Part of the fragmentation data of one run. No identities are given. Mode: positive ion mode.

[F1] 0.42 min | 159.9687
97.9687 0.208
111.0034 0.124
113.9653 0.356
115.9726 0.213
131.0184 0.144
131.9747 0.163
136.9512 0.134
145.0017 0.178
148.0381 0.188
159.9691 1.000

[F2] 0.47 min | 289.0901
150.9590 0.043
201.0577 0.049
203.0539 0.158
229.0781 0.098
230.0856 0.061
243.0969 0.058
251.0439 0.049
269.0752 0.088
273.0036 0.045
289.0884 1.000

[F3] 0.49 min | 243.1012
131.0502 0.219
134.9433 0.169
185.0596 0.207
187.0396 0.270
189.0556 1.000
197.0573 0.156
201.0519 0.321
213.0574 0.148
214.0557 0.177
215.1171 0.148

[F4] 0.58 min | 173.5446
115.0055 0.048
128.9885 0.066
140.0258 0.049
150.0692 0.069
153.0256 0.059
161.0128 0.059
162.0341 0.335
170.0455 0.066
171.0408 1.000
172.0425 0.088

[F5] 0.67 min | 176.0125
88.9529 0.304
106.9884 0.354
124.9705 0.431
125.0026 0.443
144.9796 0.367
146.9533 0.431
152.0045 0.316
158.0005 1.000
170.0383 0.392
176.0152 0.747

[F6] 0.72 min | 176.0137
125.0001 0.268
131.9747 0.232
132.0366 0.241
135.9749 0.205
158.0007 1.000
158.9614 0.437
164.9651 0.268
170.0414 0.232
170.9544 0.250
176.0102 0.214

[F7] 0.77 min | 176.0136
87.0439 0.224
141.0865 0.196
153.0132 0.168
154.9569 0.215
156.9618 0.701
158.0070 1.000
158.9675 0.271
159.9911 0.187
173.0446 0.234
176.0142 0.710

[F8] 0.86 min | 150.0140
84.9616 0.081
116.9898 0.103
122.0096 0.090
127.0029 0.121
128.0119 0.090
132.0015 0.099
150.0152 1.000

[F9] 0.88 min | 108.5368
87.0046 1.000
96.0090 0.797
98.0176 0.271
99.0115 0.173
103.9951 0.180

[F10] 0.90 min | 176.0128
84.9620 0.366
103.9948 0.310
106.9923 0.901
125.0070 0.352
132.0362 0.338
134.0335 0.296
138.9565 0.437
140.9532 0.535
159.0070 0.493
176.0138 1.000

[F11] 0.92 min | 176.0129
106.9916 0.506
134.9824 0.385
135.1195 0.409
140.9597 0.434
147.0487 0.650
152.0278 0.409
156.9658 0.385
158.0058 0.699
170.0386 0.385
176.0105 1.000

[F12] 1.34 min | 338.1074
105.0235 0.614
127.0387 1.000
145.0495 0.772
201.1794 0.614
210.0116 0.754
215.0054 0.614
310.3378 0.614
319.0413 0.772
328.9954 0.667
338.1063 0.842

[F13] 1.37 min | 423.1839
105.0316 0.061
237.0254 0.030
256.0848 0.024
261.1290 0.049
264.1202 0.119
368.1077 0.025
413.0983 0.027
421.0733 0.027
421.1665 0.026
423.1834 1.000

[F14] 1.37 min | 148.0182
84.9616 0.272
85.0504 0.261
88.0749 0.239
105.0343 0.696
119.0241 0.283
119.0516 0.761
123.9624 0.293
148.0188 1.000

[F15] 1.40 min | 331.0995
105.0334 0.637
106.0372 0.093
149.0593 0.302
176.9996 0.064
177.0551 0.064
279.0627 0.106
287.1046 0.081
297.0627 0.210
311.1068 0.108
331.1020 1.000

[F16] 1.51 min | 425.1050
127.0403 0.390
127.1399 0.360
162.0694 0.390
177.0547 0.750
201.0124 0.460
203.0573 0.500
249.0679 0.360
265.1432 1.000
343.1732 0.360
362.8734 0.410

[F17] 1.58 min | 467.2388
83.0497 0.044
85.0275 0.051
160.0749 0.064
163.0391 0.426
178.0843 0.044
205.1394 0.040
227.0885 0.045
325.0909 0.232
465.2150 0.067
467.2379 1.000

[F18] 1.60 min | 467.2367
146.0506 0.093
160.0730 0.152
161.0803 0.105
163.0401 0.356
170.0808 0.095
325.0815 0.101
404.1371 0.078
465.1938 0.154
465.2402 0.095
467.2410 1.000

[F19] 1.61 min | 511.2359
85.8857 0.053
105.0319 0.052
160.0452 0.049
177.0508 0.049
222.0529 0.046
281.0742 0.109
352.1172 0.046
362.0135 0.056
509.1166 0.065
511.2320 1.000

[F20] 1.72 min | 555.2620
145.0302 0.039
177.0545 0.106
331.1003 0.043
393.1728 0.044
467.2169 0.032
509.2225 0.039
553.1467 0.082
553.1976 0.044
553.2717 0.036
555.2603 1.000

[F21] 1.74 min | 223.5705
134.9949 0.176
159.9704 0.191
161.0397 0.195
177.0010 0.363
178.0497 0.184
189.0699 0.289
203.0550 0.285
208.0551 0.195
212.0614 1.000
221.0674 0.238

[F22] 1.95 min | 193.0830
83.0490 0.081
124.0398 0.093
132.9728 0.084
151.0756 0.068
158.9935 0.078
169.9201 0.081
170.0415 0.137
177.0086 0.087
179.0436 0.121
193.0859 1.000

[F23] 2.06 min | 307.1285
127.0408 0.056
145.0503 0.119
151.0376 0.066
229.0896 0.086
247.1050 0.096
263.9074 0.062
265.0852 0.072
265.1238 0.104
289.1206 0.134
307.1279 1.000

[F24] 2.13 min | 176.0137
91.0552 0.218
101.0018 0.368
106.9947 0.161
125.0009 0.483
134.9908 0.437
147.0457 0.236
151.9400 0.201
158.0017 0.839
158.9743 0.155
176.0128 1.000

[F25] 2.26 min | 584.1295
313.0691 0.408
369.0307 0.220
387.0349 0.266
405.0472 0.336
417.0487 0.229
437.0846 0.359
455.0970 0.698
489.0697 0.235
518.1058 0.347
584.1299 1.000

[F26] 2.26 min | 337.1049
85.0277 0.074
131.0831 0.074
215.0961 0.079
269.0786 0.074
275.0868 0.089
303.0695 0.150
312.9224 0.152
313.0831 0.117
316.1013 0.086
337.1052 1.000

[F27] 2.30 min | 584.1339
145.0286 0.485
236.0222 0.416
265.1197 0.416
285.0737 0.426
313.0712 0.951
337.1001 0.614
433.1124 0.475
455.0975 0.446
581.1678 0.743
584.1271 1.000

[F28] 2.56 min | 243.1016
131.0515 0.444
172.0847 0.215
187.0334 0.190
189.0550 1.000
201.0524 0.800
202.0565 0.127
213.0730 0.205
214.0622 0.195
225.0909 0.127
236.8619 0.146

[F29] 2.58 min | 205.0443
94.0670 0.102
105.0697 0.468
111.0441 1.000
133.0419 0.104
142.9666 0.107
152.9724 0.102
171.0511 0.166
177.0065 0.217
192.0489 0.211
205.0447 0.794

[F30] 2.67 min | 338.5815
144.9737 0.222
158.9984 0.317
167.0671 0.206
200.9798 0.233
218.9694 0.200
270.9912 0.206
271.0595 1.000
296.1415 0.217
309.0610 0.389
318.0616 0.372

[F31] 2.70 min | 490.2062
121.0665 0.161
123.1160 0.193
127.0402 0.185
145.0276 0.180
177.0523 0.469
227.1639 0.311
228.1693 0.193
328.1558 1.000
329.1613 0.398
490.2013 0.954

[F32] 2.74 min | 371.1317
175.0415 0.162
177.0570 0.130
207.0609 0.439
285.0912 0.274
301.0766 0.155
303.0867 0.182
334.0868 0.284
343.0802 0.142
343.1086 0.132
371.1322 1.000

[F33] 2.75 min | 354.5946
85.0298 0.191
153.0192 0.592
177.0551 0.519
261.0535 0.170
301.0747 0.186
303.0859 0.785
325.0733 0.864
334.0530 0.147
334.0827 0.361
343.0851 1.000

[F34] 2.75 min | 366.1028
153.0181 0.343
177.0538 0.249
203.0240 0.075
237.0268 0.111
301.0679 0.087
303.0867 0.558
325.0758 0.510
334.0807 0.465
343.0860 1.000
359.0460 0.088

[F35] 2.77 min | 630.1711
153.0179 0.219
303.0863 1.000
304.0889 0.227
377.0542 0.215
395.0646 0.154
449.1429 0.167
465.1358 0.141
476.1164 0.400
611.1959 0.139
630.1727 0.950

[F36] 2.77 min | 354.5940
153.0164 0.225
177.0545 0.385
219.0155 0.119
237.0310 0.186
301.0793 0.197
303.0833 0.531
304.0829 0.151
325.0753 0.827
334.0868 0.339
343.0847 1.000

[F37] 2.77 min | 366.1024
153.0183 0.271
175.0381 0.236
177.0543 0.184
207.0656 0.498
237.0271 0.123
303.0856 0.375
304.0920 0.089
325.0767 0.521
334.0819 0.621
343.0866 1.000

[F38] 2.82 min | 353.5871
92.9389 0.165
185.0156 0.173
203.0189 0.302
258.0486 0.247
286.0475 0.188
301.0684 1.000
302.0772 0.169
325.3022 0.188
342.0788 0.177
343.0906 0.196

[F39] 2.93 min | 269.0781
128.0273 0.098
159.0941 0.105
186.0434 0.120
200.0883 0.124
202.0434 0.120
204.0816 0.127
207.8656 0.095
248.9401 0.149
267.1501 0.095
269.0811 1.000

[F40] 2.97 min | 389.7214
147.0413 0.107
159.0895 0.235
185.1023 0.105
298.1635 0.102
340.2095 0.145
341.1930 0.115
375.7255 0.182
376.0988 0.122
376.2287 0.142
389.7194 1.000

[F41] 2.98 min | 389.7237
86.0947 0.204
161.0984 0.115
170.9091 0.111
207.0642 0.252
219.0170 0.140
237.0271 0.178
244.0862 0.118
340.2028 0.166
375.7213 0.465
389.7233 1.000

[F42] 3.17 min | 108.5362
87.0041 0.793
87.8906 0.129
96.0108 1.000
105.0037 0.129

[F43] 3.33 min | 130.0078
76.9792 0.371
84.0793 0.328
97.0074 0.900
98.0342 0.328
116.9281 0.286
117.0047 0.443
120.0034 0.357
120.9836 0.257
127.0099 0.757
130.0073 1.000

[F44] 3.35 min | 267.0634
84.0387 0.367
145.0516 0.571
178.0716 0.551
225.1098 0.449
226.0792 0.674
227.1688 0.469
230.9210 0.755
258.0921 1.000
261.0660 0.347
265.0758 0.674

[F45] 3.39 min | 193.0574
105.0387 0.284
135.0446 0.383
153.0320 0.395
161.0394 0.407
170.0403 1.000
175.1461 0.407
182.0509 0.395
184.0471 0.519
186.9284 0.296
193.0555 0.580

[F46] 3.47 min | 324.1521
105.0396 0.195
131.0824 0.163
177.0091 0.200
184.0630 0.177
191.0314 0.163
219.0143 0.172
271.0987 0.233
281.0793 1.000
292.0916 0.172
315.1461 0.386

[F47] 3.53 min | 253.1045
85.0300 0.088
116.9902 0.110
123.0424 0.773
124.0470 0.088
137.0578 0.264
179.0675 0.214
185.0463 0.116
234.9482 0.148
250.0819 0.088
253.1024 1.000

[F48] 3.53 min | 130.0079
78.9976 0.368
88.9527 0.265
88.9818 0.427
114.9603 0.162
120.0217 0.368
121.0164 0.294
125.0038 0.471
127.0109 0.338
130.0090 1.000

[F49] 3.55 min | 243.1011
85.0925 0.146
123.1232 0.146
131.0482 0.345
173.0589 0.282
175.0420 0.146
177.0545 0.227
185.0561 0.164
187.0396 0.336
189.0568 0.709
243.0976 1.000

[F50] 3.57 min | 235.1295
131.0885 0.087
149.9895 0.099
159.0732 0.114
168.9730 0.167
177.0051 0.110
181.9203 0.129
198.9301 0.080
235.1323 1.000

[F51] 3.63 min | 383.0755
105.0345 1.000
215.0710 0.088
241.0917 0.107
313.1439 0.091
328.0772 0.094
337.1543 0.101
339.9690 0.110
342.6742 0.088
381.3524 0.101
383.0784 0.475

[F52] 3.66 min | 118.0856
78.9819 0.065
82.0124 0.049
96.9977 0.114
115.0535 0.074
118.0842 1.000

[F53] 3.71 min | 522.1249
231.0550 0.041
265.0842 0.037
274.0699 1.000
275.0761 0.117
498.4893 0.039
498.9985 0.037
507.5056 0.072
522.1224 0.881

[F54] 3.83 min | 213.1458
84.9613 0.163
88.1094 0.087
105.0339 0.122
135.1149 0.073
142.9887 0.201
143.9987 0.114
162.0068 0.209
200.0528 0.101
202.9595 0.101
213.1487 1.000

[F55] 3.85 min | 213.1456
120.9808 0.157
143.9661 0.157
143.9916 0.203
161.0128 0.132
162.0016 0.136
190.8358 0.174
193.0540 0.124
207.0496 0.161
209.0040 0.124
213.1478 1.000

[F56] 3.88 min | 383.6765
304.1302 0.015
360.6699 0.022
361.1760 0.019
368.6713 0.047
369.1682 0.016
369.6799 0.044
374.6704 0.082
375.1770 0.053
376.6769 0.012
383.6766 1.000

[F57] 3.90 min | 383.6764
136.0752 0.015
216.0630 0.015
217.0903 0.012
368.6683 0.034
369.1779 0.029
369.6774 0.032
374.6688 0.111
375.1712 0.044
376.6766 0.015
383.6768 1.000

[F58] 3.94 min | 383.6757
130.0659 0.264
243.1002 0.359
249.1324 0.104
267.1243 0.122
290.1483 0.134
292.9607 0.098
361.0572 0.131
370.1868 0.104
374.6725 0.122
383.6747 1.000

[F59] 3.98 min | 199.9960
95.0536 0.132
140.9629 0.123
158.0067 0.123
175.9756 0.219
176.9786 0.375
178.9695 0.132
185.1524 0.132
187.0296 0.128
194.9925 0.283
199.9976 1.000

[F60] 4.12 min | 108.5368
86.0084 0.213
87.0076 0.127
96.0095 0.175
98.5118 1.000

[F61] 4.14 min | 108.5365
76.9801 0.258
87.0055 1.000
87.0399 0.441
96.0088 0.376

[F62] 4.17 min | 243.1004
131.0488 0.155
134.0572 0.300
141.0674 0.117
159.0461 0.145
173.0588 0.117
177.0501 0.114
185.0542 0.142
189.0564 0.527
201.0505 0.186
243.0981 1.000

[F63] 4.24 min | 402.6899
130.0652 0.160
131.0674 0.021
323.1349 0.014
332.6543 0.014
337.1432 0.017
339.1623 0.024
353.1616 0.021
353.6557 0.042
388.6927 0.060
402.6902 1.000

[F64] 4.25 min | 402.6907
130.0649 0.145
131.0664 0.034
132.0713 0.029
162.9583 0.025
213.0556 0.030
235.0983 0.030
353.1528 0.026
388.6945 0.028
389.1982 0.050
402.6907 1.000

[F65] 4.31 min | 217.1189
98.9758 0.059
136.1185 0.059
157.0659 0.067
170.0457 0.203
192.9964 0.069
193.0587 0.180
194.9613 0.059
202.0431 0.063
204.0437 0.082
217.1166 1.000

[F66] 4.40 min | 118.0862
96.9969 0.117
118.0865 1.000

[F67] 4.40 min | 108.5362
86.0082 0.464
87.0045 1.000
95.0082 0.518
96.0093 0.982
98.0259 0.464
105.0170 0.625

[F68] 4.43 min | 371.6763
285.1462 0.031
326.6642 0.023
328.1389 0.041
335.6713 0.026
340.6606 0.054
341.1564 0.066
349.6571 0.125
350.1657 0.040
362.6693 0.058
371.6769 1.000

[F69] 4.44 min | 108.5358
86.9996 0.046
96.0090 0.232
98.0131 0.101
98.5129 1.000
98.6909 0.089

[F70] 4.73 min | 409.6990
130.0655 0.105
131.0701 0.040
170.0631 0.033
360.6798 0.031
373.9627 0.032
374.1739 0.033
388.8905 0.032
395.7036 0.046
400.2077 0.023
409.6989 1.000

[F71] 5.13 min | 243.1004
128.0591 0.461
131.0523 0.305
159.0455 0.362
189.0499 1.000
189.9388 0.220
199.9296 0.241
203.0730 0.220
213.0450 0.248
223.0596 0.206
233.0911 0.234

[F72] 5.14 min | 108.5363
87.0033 0.069
88.0224 0.137
89.5109 0.107
95.0087 0.096
98.5130 1.000
106.5202 0.120

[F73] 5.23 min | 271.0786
109.0667 0.440
160.0533 0.400
217.9858 0.373
228.0477 0.427
233.0395 1.000
242.0484 0.773
248.0593 0.387
251.0392 0.707
252.0610 0.933
269.0907 0.520

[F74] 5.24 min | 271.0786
135.0426 0.278
178.0660 0.296
185.0538 0.306
219.0190 0.352
233.0343 0.843
248.0739 0.324
251.0258 0.389
252.0511 0.444
255.1634 0.389
256.2636 1.000

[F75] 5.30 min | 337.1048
98.9734 0.208
159.0819 0.131
176.0215 0.163
216.1033 0.100
220.1071 0.094
234.0880 0.139
264.1014 0.106
273.1076 0.177
312.9185 0.096
337.1064 1.000

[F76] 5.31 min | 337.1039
140.0002 0.081
158.0149 0.076
176.0224 0.103
243.0942 0.130
250.0843 0.160
265.0951 0.089
294.9151 0.283
311.9114 0.079
330.9231 0.079
337.1039 1.000

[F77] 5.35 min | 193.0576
126.0480 0.185
151.0344 0.222
152.0243 0.383
161.0376 0.407
170.0414 1.000
179.0466 0.593
180.1895 0.185
182.0562 0.179
185.0649 0.204
193.0540 0.642

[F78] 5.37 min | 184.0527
128.0601 0.068
143.0317 0.063
159.9677 0.069
161.0346 0.109
161.9996 0.044
165.0699 0.063
170.0422 1.000
179.0460 0.768
182.0529 0.215
184.0502 0.106

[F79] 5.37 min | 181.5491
115.0550 0.341
120.0223 0.388
139.0662 0.353
144.0169 0.447
159.9683 0.906
162.9578 0.435
168.1988 0.471
170.0399 0.741
174.9729 0.365
179.0484 1.000

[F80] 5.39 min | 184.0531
128.0610 0.138
134.0201 0.105
143.0287 0.122
155.0835 0.129
159.9703 0.147
161.0371 0.252
170.0419 1.000
179.0454 0.907
181.0407 0.113
182.0520 0.526

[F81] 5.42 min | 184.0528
152.0314 0.210
155.0839 0.076
159.9687 0.095
161.0361 0.667
165.0677 0.074
170.0406 1.000
172.0364 0.076
173.0445 0.117
179.0465 0.558
180.0533 0.081

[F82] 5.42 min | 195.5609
152.0310 0.192
155.0834 0.073
161.0358 0.801
170.0414 1.000
171.0430 0.078
173.0460 0.065
179.0470 0.355
182.0489 0.209
184.0502 0.076
193.0574 0.321

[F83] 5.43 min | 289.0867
211.0737 0.093
229.0867 0.298
251.0659 0.157
257.0670 0.231
266.0703 0.700
267.0726 0.084
275.0749 1.000
276.0775 0.077
285.0405 0.110
287.0860 0.075

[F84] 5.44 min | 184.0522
115.0335 0.065
133.0415 0.061
143.0264 0.063
152.0315 0.176
161.0372 0.700
170.0411 1.000
173.0445 0.067
179.0460 0.388
182.0488 0.135
184.0514 0.087

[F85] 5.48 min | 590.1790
229.0860 0.176
257.0661 0.250
266.0701 0.560
275.0753 0.233
303.0537 0.117
362.0988 0.165
371.1050 0.823
380.1091 0.265
476.1396 1.000
477.1421 0.144

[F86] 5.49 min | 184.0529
141.9581 0.296
142.9845 0.235
152.0315 0.265
157.0561 0.228
159.9688 0.444
161.0361 0.725
170.0416 1.000
179.0457 0.368
182.0521 0.394
184.0549 0.243

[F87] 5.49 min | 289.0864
175.0384 0.133
187.0389 0.071
211.0739 0.119
229.0874 0.333
248.0633 0.106
251.0659 0.195
257.0655 0.313
266.0705 0.338
275.0767 1.000
285.0388 0.102

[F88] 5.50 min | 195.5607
135.0447 0.130
147.0397 0.164
152.0278 0.120
161.0348 0.799
170.0403 1.000
174.9712 0.108
179.0455 0.303
182.0520 0.256
184.0513 0.133
193.0555 0.554

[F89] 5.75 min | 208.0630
84.9597 0.434
125.9863 0.233
136.0247 0.217
144.0005 0.169
176.0434 0.159
185.0473 1.000
185.9999 0.153
193.0429 0.175
194.0468 0.360
208.0660 0.460

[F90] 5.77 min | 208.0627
142.0781 0.096
143.9973 0.187
167.9609 0.069
170.0264 0.141
185.0490 1.000
185.2205 0.082
194.0529 0.654
197.0055 0.096
198.1189 0.086
208.0639 0.203

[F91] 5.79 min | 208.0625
84.9630 0.149
143.9971 0.271
162.0092 0.389
175.8360 0.141
176.0409 0.267
181.0667 0.176
184.9711 0.282
185.0484 0.920
194.0512 1.000
208.0646 0.737

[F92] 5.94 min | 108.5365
88.0196 0.292
90.9486 0.396
96.0068 1.000
96.0196 0.667

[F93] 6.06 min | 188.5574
87.0781 0.119
103.0517 0.293
131.0495 1.000
132.0520 0.202
147.0190 0.147
159.0433 0.151
161.0591 0.133
161.9604 0.124
176.2028 0.128
185.0473 0.238

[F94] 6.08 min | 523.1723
265.0833 1.000
266.0871 0.136
281.0779 0.215
299.0884 0.050

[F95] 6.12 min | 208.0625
143.9969 0.100
162.0042 0.054
167.0366 0.166
172.1312 0.055
176.0419 1.000
185.0448 0.525
194.0549 0.185
199.0552 0.053
199.0708 0.054
208.0612 0.091

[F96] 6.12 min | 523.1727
259.0976 0.051
265.0827 1.000
266.0869 0.123
266.1135 0.052
281.0779 0.184
283.0931 0.044
296.0778 0.046
299.0886 0.086
401.0924 0.041
521.1487 0.042

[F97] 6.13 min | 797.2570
281.0782 1.000
282.0824 0.159
283.0856 0.038
299.0883 0.273
300.0898 0.043
539.1661 0.308
540.1705 0.098

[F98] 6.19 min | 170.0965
88.9507 0.075
107.9490 0.060
116.9902 0.116
130.0093 0.157
143.9897 0.066
148.0201 0.241
153.0670 0.081
168.0445 0.063
170.0960 1.000

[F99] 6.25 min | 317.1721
149.0581 0.503
150.0652 0.184
170.9594 0.088
221.9230 0.156
229.0507 0.125
261.9044 0.100
268.9060 0.094
296.0819 0.094
297.1070 0.125
317.1687 1.000

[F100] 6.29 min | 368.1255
223.8555 0.121
270.9005 0.172
321.1004 0.134
329.0703 0.228
330.0994 0.138
346.1253 0.151
347.0824 0.216
356.2174 0.543
359.8655 0.121
368.1294 1.000

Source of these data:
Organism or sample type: Citrus sinensis
Acquired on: maXis 4G
Preparation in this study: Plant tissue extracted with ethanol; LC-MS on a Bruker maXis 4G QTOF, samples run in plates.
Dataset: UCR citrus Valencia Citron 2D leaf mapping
